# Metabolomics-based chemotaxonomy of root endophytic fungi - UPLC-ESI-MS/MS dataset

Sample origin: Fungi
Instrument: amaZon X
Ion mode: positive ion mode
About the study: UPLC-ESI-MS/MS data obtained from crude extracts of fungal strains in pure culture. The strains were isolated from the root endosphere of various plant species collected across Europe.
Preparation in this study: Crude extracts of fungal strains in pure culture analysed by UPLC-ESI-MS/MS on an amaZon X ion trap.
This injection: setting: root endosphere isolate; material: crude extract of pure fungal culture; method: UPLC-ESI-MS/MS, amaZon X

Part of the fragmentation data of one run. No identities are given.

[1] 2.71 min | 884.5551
405.799	232
423.827	128
441.823	999
442.802	127
689.931	261
690.930	92
691.853	124
707.897	280
708.883	131
709.927	87

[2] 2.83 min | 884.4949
405.803	252
423.790	111
441.780	999
441.943	98
442.736	174
689.892	325
690.901	148
691.894	138
707.868	375
708.918	136

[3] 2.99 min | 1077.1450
490.835	610
787.929	518
805.772	653
812.053	575
881.960	394
882.651	396
895.211	999
1039.930	535
1043.931	512
1059.998	608

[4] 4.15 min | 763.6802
509.772	999
510.779	222
511.796	600
512.774	134
533.941	134
535.955	41

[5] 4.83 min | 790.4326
727.998	489
729.040	362
739.018	999
740.002	941
740.941	403
742.012	375
743.018	283
756.026	350
757.028	759
758.080	529

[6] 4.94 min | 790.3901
369.022	862
391.084	510
519.773	549
523.077	999
605.910	934
668.992	784
700.116	757
738.115	680
740.961	510
773.959	606

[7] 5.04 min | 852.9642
398.113	244
575.267	187
577.189	181
590.923	972
591.904	305
592.989	999
593.966	183
706.389	968
707.395	772
708.413	289

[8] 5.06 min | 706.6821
380.135	59
398.107	269
399.175	109
560.241	999
561.272	422
562.131	45
562.392	42
563.272	45
688.160	40

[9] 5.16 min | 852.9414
398.128	527
559.023	622
586.617	588
598.297	406
599.586	453
706.261	496
707.373	707
765.491	479
789.928	463
834.117	999

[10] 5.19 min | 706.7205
392.741	588
398.177	433
412.866	490
476.991	439
560.225	689
561.277	734
643.368	449
645.166	455
688.941	603
690.058	999

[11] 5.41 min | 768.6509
291.910	313
392.952	354
406.945	664
425.137	380
442.986	664
444.981	398
472.910	323
558.161	572
586.232	350
750.392	999

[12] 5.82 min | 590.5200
199.038	190
260.966	156
267.011	307
279.002	488
311.980	835
345.950	230
431.018	652
459.102	999
473.105	189
572.276	265
